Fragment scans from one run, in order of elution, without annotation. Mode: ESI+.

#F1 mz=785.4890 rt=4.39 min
74.0971 (953)
147.1862 (138)
161.0748 (54)
183.1624 (999)
185.1591 (305)
219.8375 (168)
292.2275 (72)
294.2300 (61)
401.2921 (66)
403.2905 (102)

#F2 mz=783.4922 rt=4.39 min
74.0971 (925)
147.1853 (155)
183.1622 (999)
185.1594 (148)
292.2287 (92)
401.2921 (96)
517.3705 (54)

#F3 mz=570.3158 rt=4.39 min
54.0721 (36)
74.0971 (735)
96.0786 (122)
132.0552 (999)
134.0523 (278)
183.1619 (118)
185.1585 (38)
205.1432 (93)
241.1205 (44)

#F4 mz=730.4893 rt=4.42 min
74.0971 (999)
147.1857 (139)
183.1624 (842)
185.1593 (162)
292.2287 (45)

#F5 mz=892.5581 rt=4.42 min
74.0971 (780)
147.1855 (140)
183.1624 (999)
185.1592 (145)
292.2274 (93)
294.2260 (35)
401.2938 (263)
403.2903 (151)

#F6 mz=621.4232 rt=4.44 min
74.0971 (999)
147.1857 (95)
183.1624 (552)
185.1593 (141)

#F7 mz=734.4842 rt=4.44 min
74.0971 (999)
147.1857 (137)
183.1624 (461)
185.1593 (490)

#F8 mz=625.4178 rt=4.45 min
74.0971 (999)
75.1004 (42)
147.1857 (94)
183.1627 (231)
185.1594 (367)

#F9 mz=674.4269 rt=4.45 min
59.0498 (128)
74.0971 (999)
147.1856 (130)
183.1625 (872)
185.1598 (186)
303.3229 (48)
351.3029 (34)
419.2382 (34)
421.2832 (31)

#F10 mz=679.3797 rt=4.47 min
74.0971 (693)
96.0789 (130)
132.0552 (999)
134.0520 (186)
183.1622 (257)
205.1446 (160)
241.1208 (148)
243.1176 (51)
350.1853 (117)
352.1842 (75)

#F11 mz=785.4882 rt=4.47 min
74.0971 (999)
147.1859 (187)
183.1624 (935)
185.1589 (373)
255.7874 (61)
303.3010 (67)
303.3359 (117)
368.4317 (63)
401.2914 (79)
403.2905 (92)

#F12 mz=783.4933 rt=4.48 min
74.0971 (727)
128.8611 (58)
147.1854 (122)
183.1624 (999)
185.1593 (159)
292.2249 (70)
303.3390 (67)
325.6817 (59)
401.2952 (90)
403.2887 (76)

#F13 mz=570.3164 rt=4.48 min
74.0971 (772)
96.0787 (101)
132.0552 (999)
134.0525 (278)
183.1624 (100)
205.1447 (73)
241.1214 (49)
507.1120 (31)
525.1800 (33)

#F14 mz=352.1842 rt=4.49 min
61.0325 (66)
74.0971 (999)
80.9487 (64)
91.1099 (64)
93.9836 (65)
96.0785 (133)
132.0552 (414)
134.0519 (149)
195.9650 (71)
208.0100 (65)

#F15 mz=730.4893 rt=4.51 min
74.0971 (999)
147.1857 (127)
183.1624 (752)
185.1593 (147)
292.2273 (39)

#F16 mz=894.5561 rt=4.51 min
74.0971 (790)
147.1854 (153)
183.1624 (999)
185.1595 (310)
292.2270 (60)
294.2249 (77)
401.2931 (133)
403.2929 (224)
405.2881 (47)

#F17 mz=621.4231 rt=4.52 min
74.0970 (999)
147.1856 (98)
183.1623 (519)
185.1592 (124)

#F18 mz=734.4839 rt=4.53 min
74.0971 (999)
147.1856 (141)
183.1623 (518)
185.1594 (491)
294.2260 (36)

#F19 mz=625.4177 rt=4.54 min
74.0971 (999)
147.1858 (79)
183.1625 (246)
185.1596 (323)

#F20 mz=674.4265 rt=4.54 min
74.0971 (999)
147.1861 (128)
183.1624 (804)
185.1590 (149)
392.0459 (31)

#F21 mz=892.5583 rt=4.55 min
74.0971 (713)
147.1855 (153)
183.1624 (999)
185.1593 (137)
292.2277 (55)
401.2947 (223)
403.2914 (115)

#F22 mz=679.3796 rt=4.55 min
74.0971 (503)
96.0786 (65)
132.0552 (999)
134.0524 (164)
183.1629 (232)
205.1447 (154)
241.1208 (118)
243.1178 (64)
350.1860 (102)
352.1833 (75)

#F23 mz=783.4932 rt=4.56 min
74.0971 (865)
147.1854 (161)
183.1625 (999)
185.1590 (168)
292.2294 (95)
401.2933 (69)
403.2908 (95)

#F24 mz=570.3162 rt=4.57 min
74.0971 (745)
80.9483 (40)
96.0789 (153)
132.0553 (999)
134.0527 (281)
147.1860 (47)
183.1616 (75)
205.1441 (130)
241.1219 (51)
442.7058 (39)

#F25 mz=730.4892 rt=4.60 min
74.0971 (999)
147.1857 (133)
183.1624 (866)
185.1594 (161)
292.2279 (44)

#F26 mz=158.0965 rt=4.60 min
55.9350 (30)
72.0814 (73)
78.9976 (69)
97.0081 (184)
102.0918 (22)
106.9923 (156)
113.0600 (60)
125.0028 (574)
148.0185 (40)
158.0966 (999)

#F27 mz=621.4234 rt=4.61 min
74.0971 (999)
147.1857 (99)
183.1624 (546)
185.1593 (146)

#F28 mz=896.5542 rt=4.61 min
74.0971 (999)
147.1858 (191)
183.1625 (940)
185.1594 (524)
217.9039 (110)
217.9307 (152)
294.2259 (95)
401.2913 (100)
403.2911 (221)
405.2885 (134)

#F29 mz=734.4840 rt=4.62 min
74.0971 (999)
147.1859 (125)
183.1624 (524)
184.1654 (32)
185.1593 (470)

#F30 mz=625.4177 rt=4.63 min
74.0971 (999)
147.1854 (106)
183.1624 (279)
185.1596 (366)

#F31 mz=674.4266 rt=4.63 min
57.0707 (46)
74.0971 (999)
87.0826 (33)
147.1857 (185)
183.1625 (840)
185.1596 (176)
292.2298 (43)
347.0453 (34)

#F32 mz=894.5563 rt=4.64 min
74.0971 (814)
147.1854 (162)
183.1625 (999)
185.1597 (326)
222.2005 (43)
292.2279 (68)
294.2249 (80)
401.2933 (158)
403.2915 (251)
405.2878 (56)

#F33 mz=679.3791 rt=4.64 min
74.0971 (708)
96.0788 (111)
132.0552 (999)
134.0524 (221)
147.1858 (62)
183.1624 (251)
185.1588 (73)
205.1445 (155)
241.1213 (126)
350.1852 (73)

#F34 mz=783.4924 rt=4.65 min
74.0971 (900)
87.8806 (42)
147.1855 (128)
183.1624 (999)
185.1596 (119)
292.2267 (58)
294.2235 (55)
401.2935 (124)
655.5450 (69)

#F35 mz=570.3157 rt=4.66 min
53.0822 (35)
74.0971 (825)
96.0788 (128)
132.0552 (999)
134.0523 (288)
183.1623 (123)
205.1436 (96)
243.1162 (60)
282.1822 (44)

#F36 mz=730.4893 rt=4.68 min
74.0971 (999)
147.1857 (154)
183.1624 (966)
185.1595 (188)
292.2289 (42)

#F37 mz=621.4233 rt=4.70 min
74.0971 (999)
147.1857 (95)
183.1624 (473)
185.1593 (107)

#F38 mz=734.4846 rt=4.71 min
74.0971 (999)
75.1006 (31)
147.1856 (152)
183.1624 (568)
184.1660 (40)
185.1594 (510)
218.9638 (53)
294.2262 (39)

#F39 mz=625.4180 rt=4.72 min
74.0971 (999)
75.1003 (35)
147.1858 (108)
183.1626 (299)
185.1594 (420)
303.3253 (50)

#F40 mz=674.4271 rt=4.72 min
74.0971 (999)
80.9485 (45)
117.8934 (36)
147.1859 (136)
183.1624 (808)
185.1596 (158)
292.2306 (50)
303.3196 (64)
447.4960 (38)
528.2656 (34)

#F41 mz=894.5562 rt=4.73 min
74.0971 (736)
147.1858 (148)
183.1624 (999)
185.1594 (300)
220.8892 (68)
292.2284 (69)
294.2231 (49)
401.2933 (136)
403.2918 (183)
405.2860 (38)

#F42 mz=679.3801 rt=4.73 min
74.0971 (684)
96.0787 (102)
132.0552 (999)
134.0523 (196)
183.1628 (208)
185.1592 (72)
205.1439 (152)
241.1205 (102)
243.1178 (61)
352.1829 (79)

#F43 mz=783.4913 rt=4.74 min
74.0971 (997)
147.1852 (95)
175.1710 (55)
183.1625 (999)
185.1591 (145)
219.8352 (162)
292.2266 (75)
302.8445 (69)
393.2873 (53)

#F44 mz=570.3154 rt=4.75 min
74.0971 (762)
96.0784 (104)
132.0552 (999)
134.0521 (229)
183.1617 (79)
205.1437 (102)
241.1206 (40)
400.1327 (31)

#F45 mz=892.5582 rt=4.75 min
74.0971 (734)
147.1860 (120)
183.1624 (999)
185.1602 (128)
221.1890 (74)
292.2278 (101)
294.2246 (45)
401.2947 (264)
403.2924 (156)

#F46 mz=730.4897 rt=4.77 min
74.0971 (999)
147.1857 (134)
183.1625 (830)
185.1595 (160)
292.2277 (39)

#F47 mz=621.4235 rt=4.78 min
74.0971 (999)
147.1858 (97)
183.1625 (523)
185.1595 (133)

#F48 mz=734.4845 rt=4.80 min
74.0971 (999)
147.1857 (126)
183.1625 (529)
185.1594 (523)
294.2236 (35)

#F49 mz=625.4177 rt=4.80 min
74.0970 (999)
147.1856 (109)
183.1624 (266)
185.1593 (369)
303.3396 (40)

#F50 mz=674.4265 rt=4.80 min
74.0971 (999)
80.9486 (48)
143.1599 (37)
147.1853 (135)
159.9876 (36)
183.1624 (785)
185.1593 (139)
191.8696 (37)
294.2253 (41)

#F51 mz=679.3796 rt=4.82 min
74.0971 (604)
96.0787 (113)
132.0552 (999)
134.0522 (189)
147.1854 (61)
183.1625 (187)
185.1587 (71)
205.1438 (144)
241.1198 (112)
350.1860 (67)

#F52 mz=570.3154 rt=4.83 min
74.0971 (788)
80.9489 (44)
96.0788 (126)
132.0553 (999)
134.0524 (231)
183.1618 (93)
205.1440 (66)
241.1209 (105)
303.3082 (58)
303.3423 (70)

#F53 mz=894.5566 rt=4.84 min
74.0971 (775)
147.1857 (172)
183.1624 (999)
184.1652 (40)
185.1597 (318)
220.2257 (90)
292.2281 (54)
401.2931 (135)
403.2918 (211)
405.2856 (40)

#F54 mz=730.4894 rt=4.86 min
74.0970 (999)
147.1856 (138)
183.1623 (910)
185.1593 (181)
292.2277 (53)

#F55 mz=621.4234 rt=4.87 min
74.0971 (999)
147.1857 (97)
183.1624 (487)
185.1595 (122)

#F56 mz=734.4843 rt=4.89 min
74.0971 (999)
147.1862 (140)
183.1625 (579)
184.1652 (38)
185.1594 (534)
219.8521 (57)
294.2251 (35)

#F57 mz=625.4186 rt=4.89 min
74.0971 (999)
75.1004 (37)
147.1854 (86)
183.1624 (226)
185.1593 (366)
303.3280 (39)

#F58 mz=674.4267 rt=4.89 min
59.9121 (40)
74.0971 (999)
80.9484 (58)
147.1857 (152)
183.1625 (798)
185.1594 (117)
205.8793 (44)
303.3050 (77)
303.3449 (103)
524.6541 (45)

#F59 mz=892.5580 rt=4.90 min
74.0971 (795)
147.1854 (149)
183.1626 (999)
185.1589 (123)
292.2285 (75)
401.2922 (142)
403.2901 (139)
436.6973 (40)
465.1174 (42)
772.0093 (37)

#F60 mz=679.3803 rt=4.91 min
74.0971 (813)
96.0790 (86)
132.0554 (999)
134.0525 (203)
183.1625 (209)
185.1598 (74)
205.1432 (177)
241.1209 (152)
243.1177 (127)
350.1859 (70)

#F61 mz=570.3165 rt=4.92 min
74.0971 (994)
96.0788 (107)
97.9596 (46)
132.0552 (999)
134.0517 (261)
183.1628 (118)
205.1442 (108)
225.1067 (45)
241.1180 (49)
492.5305 (51)

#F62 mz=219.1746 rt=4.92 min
81.0705 (57)
82.9450 (68)
107.0850 (58)
120.0812 (122)
121.1017 (64)
133.1011 (55)
135.0803 (95)
201.1637 (63)
203.1424 (180)
219.1745 (999)

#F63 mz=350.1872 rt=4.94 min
74.0971 (999)
96.0782 (164)
132.0552 (639)
218.1551 (331)
303.3205 (91)

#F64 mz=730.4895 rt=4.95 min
74.0970 (999)
147.1856 (142)
183.1623 (942)
185.1593 (177)
292.2284 (50)

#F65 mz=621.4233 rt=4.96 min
74.0971 (999)
147.1857 (86)
183.1624 (489)
185.1594 (125)

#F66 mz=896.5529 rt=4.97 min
74.0971 (999)
147.1853 (214)
183.1624 (859)
185.1594 (550)
250.2612 (59)
401.2940 (98)
403.2888 (261)
405.2884 (100)
688.2976 (71)
744.0591 (63)

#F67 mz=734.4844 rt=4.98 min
74.0971 (999)
147.1860 (122)
183.1623 (450)
184.1653 (34)
185.1594 (450)
217.2378 (102)

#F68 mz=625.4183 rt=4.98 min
74.0971 (999)
147.1857 (92)
183.1622 (255)
185.1593 (364)

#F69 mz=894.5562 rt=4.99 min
74.0971 (760)
147.1856 (126)
183.1625 (999)
185.1593 (346)
219.9953 (98)
292.2278 (58)
294.2262 (41)
401.2948 (167)
403.2924 (197)
405.2905 (50)

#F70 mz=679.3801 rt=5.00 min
74.0971 (647)
96.0786 (85)
132.0552 (999)
134.0520 (156)
183.1620 (222)
205.1449 (162)
217.7475 (111)
217.7746 (103)
241.1207 (126)
350.1853 (91)

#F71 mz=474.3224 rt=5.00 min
57.0706 (108)
74.0971 (999)
171.0653 (32)
187.1116 (79)
219.2193 (106)
244.1908 (32)
331.1435 (30)

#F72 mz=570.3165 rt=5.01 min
57.0706 (48)
74.0971 (860)
96.0788 (91)
132.0553 (999)
134.0526 (213)
183.1617 (74)
202.1773 (43)
205.1451 (99)
303.3195 (126)
330.3152 (44)

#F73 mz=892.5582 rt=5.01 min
74.0971 (642)
147.1857 (117)
183.1623 (999)
185.1586 (96)
292.2295 (67)
294.2259 (31)
401.2946 (238)
403.2894 (113)
455.2664 (33)
751.5423 (33)

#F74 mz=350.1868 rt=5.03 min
50.9531 (47)
54.0640 (47)
74.0971 (999)
96.0788 (148)
132.0551 (607)
201.0546 (49)
273.1309 (48)
332.3585 (53)
350.1830 (80)

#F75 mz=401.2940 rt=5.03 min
74.0971 (999)
147.1855 (32)
183.1625 (127)

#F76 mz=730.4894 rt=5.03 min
74.0971 (999)
147.1857 (124)
183.1624 (758)
185.1594 (137)
292.2280 (35)

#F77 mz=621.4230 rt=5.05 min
74.0971 (999)
147.1857 (98)
183.1624 (509)
185.1594 (127)

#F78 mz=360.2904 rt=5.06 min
57.0705 (126)
74.0971 (999)
130.9933 (58)
303.3405 (65)

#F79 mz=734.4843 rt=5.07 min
74.0971 (999)
147.1856 (113)
183.1624 (500)
185.1593 (420)
217.2331 (96)
294.2247 (47)

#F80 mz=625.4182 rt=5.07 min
74.0971 (999)
147.1856 (117)
183.1628 (210)
185.1594 (286)
303.3177 (40)

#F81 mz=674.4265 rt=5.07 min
56.0778 (55)
74.0970 (999)
80.9482 (106)
147.1861 (117)
183.1623 (731)
185.1592 (170)
254.8242 (61)
395.3726 (56)

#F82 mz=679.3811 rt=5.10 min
74.0970 (642)
96.0787 (82)
132.0552 (999)
134.0524 (169)
183.1618 (240)
205.1446 (139)
218.2521 (159)
241.1207 (155)
350.1852 (72)
352.1839 (74)

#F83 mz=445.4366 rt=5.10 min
57.0706 (125)
74.0971 (999)
107.9940 (63)
131.9628 (61)
202.9616 (91)
217.7506 (161)
217.7775 (311)
259.0647 (68)
303.3368 (112)

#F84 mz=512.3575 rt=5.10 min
57.0704 (32)
74.0970 (999)
89.0599 (37)
147.1860 (51)
183.1624 (231)
185.1588 (61)
218.1449 (30)
218.1644 (149)

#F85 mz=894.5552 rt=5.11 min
74.0971 (817)
147.1851 (118)
183.1622 (999)
185.1591 (326)
220.1038 (149)
292.2271 (57)
294.2220 (51)
401.2923 (184)
403.2932 (236)
844.1795 (40)

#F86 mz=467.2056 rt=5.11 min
62.9824 (273)
74.0968 (54)
127.1491 (70)
198.9646 (915)
242.9556 (374)
311.0899 (483)
355.0793 (689)
385.2932 (114)
387.2987 (102)
467.2033 (999)

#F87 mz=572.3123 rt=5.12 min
74.0971 (999)
96.0785 (71)
114.1211 (63)
132.0552 (772)
134.0524 (463)
205.1437 (103)
207.1411 (104)
268.0002 (75)
304.8302 (67)

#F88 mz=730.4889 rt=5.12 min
74.0971 (999)
147.1857 (130)
183.1624 (797)
185.1594 (169)
292.2294 (39)

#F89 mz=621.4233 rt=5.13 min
74.0971 (999)
147.1859 (90)
183.1623 (461)
185.1594 (108)

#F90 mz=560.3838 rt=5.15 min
57.0707 (67)
74.0970 (999)
80.9485 (143)
91.1240 (60)
136.1682 (57)
193.2293 (75)
245.7892 (94)
303.3255 (189)

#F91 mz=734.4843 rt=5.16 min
74.0970 (999)
80.9482 (32)
147.1855 (120)
183.1624 (509)
184.1650 (33)
185.1593 (538)
217.2454 (159)
294.2258 (50)
303.3331 (33)

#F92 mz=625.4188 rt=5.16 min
74.0971 (999)
147.1852 (80)
183.1629 (243)
185.1596 (382)
222.2465 (65)
302.0826 (33)
489.9452 (31)
569.1967 (33)
571.0258 (31)

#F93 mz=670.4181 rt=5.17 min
70.8966 (56)
74.0968 (187)
140.1357 (66)
164.0310 (49)
303.3385 (165)
434.0511 (60)
517.3727 (999)

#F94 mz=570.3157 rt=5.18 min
57.0706 (66)
74.0971 (999)
75.1004 (52)
89.0603 (54)
96.0792 (57)
132.0553 (788)
134.0524 (234)
183.1618 (103)
205.1433 (77)
303.3167 (106)

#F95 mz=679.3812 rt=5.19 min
74.0970 (768)
96.0788 (125)
132.0551 (999)
134.0522 (230)
183.1623 (233)
205.1443 (131)
217.7563 (219)
217.7829 (97)
241.1206 (146)
243.1168 (92)

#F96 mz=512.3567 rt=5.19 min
57.0706 (37)
74.0971 (999)
89.0602 (76)
147.1853 (67)
183.1624 (317)
185.1593 (79)
219.2754 (115)
303.3150 (32)

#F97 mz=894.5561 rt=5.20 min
74.0972 (863)
147.1856 (179)
183.1625 (999)
185.1597 (350)
292.2294 (67)
294.2276 (52)
401.2956 (171)
403.2910 (235)
405.2943 (67)
467.2202 (59)

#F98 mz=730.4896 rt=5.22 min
74.0970 (999)
147.1859 (131)
183.1623 (913)
185.1591 (182)
292.2281 (43)

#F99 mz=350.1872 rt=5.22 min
74.0971 (999)
76.0271 (59)
96.0788 (163)
132.0554 (530)
281.8195 (52)
286.7216 (56)

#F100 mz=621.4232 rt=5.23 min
74.0971 (999)
147.1857 (91)
183.1624 (537)
185.1594 (127)

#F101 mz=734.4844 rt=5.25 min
74.0970 (999)
147.1857 (142)
183.1623 (518)
184.1661 (31)
185.1593 (490)
217.2307 (76)
217.2564 (33)
294.2243 (39)

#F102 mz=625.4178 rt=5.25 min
74.0971 (999)
75.1000 (39)
147.1854 (75)
183.1627 (221)
185.1593 (319)
303.3212 (39)

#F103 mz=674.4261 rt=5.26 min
74.0971 (999)
80.9483 (145)
110.0049 (61)
147.1853 (74)
183.1624 (634)
185.1591 (79)
303.3376 (93)
394.3792 (54)
545.3334 (66)

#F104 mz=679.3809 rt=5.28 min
74.0971 (706)
96.0787 (102)
132.0552 (999)
134.0522 (200)
183.1620 (160)
205.1444 (172)
217.7780 (212)
241.1213 (122)
350.1855 (92)
352.1836 (101)

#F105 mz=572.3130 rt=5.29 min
74.0971 (999)
80.9485 (56)
89.0602 (85)
96.0790 (158)
132.0551 (864)
134.0524 (511)
183.1629 (115)
185.1602 (78)
205.1438 (83)
263.8842 (61)

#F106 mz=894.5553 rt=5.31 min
74.0971 (673)
147.1855 (170)
183.1624 (999)
185.1593 (323)
292.2281 (96)
294.2269 (54)
338.8600 (32)
401.2953 (145)
403.2919 (244)
405.2871 (79)

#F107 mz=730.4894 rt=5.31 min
74.0971 (999)
147.1857 (126)
183.1623 (806)
185.1593 (154)
292.2284 (38)

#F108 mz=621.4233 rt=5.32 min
74.0971 (999)
147.1856 (98)
183.1624 (500)
185.1594 (122)

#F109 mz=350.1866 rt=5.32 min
54.9987 (42)
57.0708 (51)
74.0971 (999)
95.9076 (54)
96.0789 (177)
132.0552 (639)
185.9368 (39)
217.9384 (315)
303.3260 (82)

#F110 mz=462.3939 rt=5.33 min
57.0706 (98)
74.0970 (999)
201.7792 (46)
217.8800 (202)
217.9059 (114)
303.3264 (95)

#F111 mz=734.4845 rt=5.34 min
74.0971 (999)
147.1855 (155)
183.1624 (517)
184.1658 (38)
185.1593 (483)
217.2561 (79)
294.2247 (41)

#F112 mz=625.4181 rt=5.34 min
74.0971 (999)
147.1853 (130)
183.1625 (259)
184.1660 (42)
185.1595 (374)

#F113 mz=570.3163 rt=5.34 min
74.0971 (758)
89.0604 (146)
96.0786 (88)
132.0552 (999)
133.0861 (67)
134.0522 (202)
183.1620 (93)
205.1439 (84)
241.1205 (58)
303.3347 (82)

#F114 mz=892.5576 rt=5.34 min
74.0971 (724)
147.1859 (160)
183.1622 (999)
185.1596 (182)
218.2238 (186)
292.2286 (88)
332.6746 (32)
401.2940 (226)
403.2914 (154)
846.0515 (32)

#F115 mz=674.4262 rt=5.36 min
74.0971 (999)
80.9485 (114)
82.9450 (38)
100.0540 (38)
141.1645 (36)
147.1859 (112)
183.1623 (625)
185.1592 (117)
246.1318 (39)
527.7075 (39)

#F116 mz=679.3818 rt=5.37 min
74.0971 (619)
96.0789 (98)
132.0552 (999)
134.0522 (192)
183.1623 (244)
205.1445 (155)
218.9139 (85)
241.1213 (114)
243.1179 (63)
350.1869 (84)

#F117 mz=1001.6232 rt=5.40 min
74.0971 (536)
133.9375 (49)
141.9690 (53)
147.1861 (99)
183.1624 (999)
185.1592 (114)
285.2632 (50)
303.3448 (68)
401.2946 (399)
403.2926 (243)

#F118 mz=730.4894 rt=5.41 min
74.0971 (999)
147.1856 (132)
183.1623 (847)
185.1593 (169)
292.2280 (45)

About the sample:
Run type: blank
Project: ChemProp2-Xenobiotic Metabolism
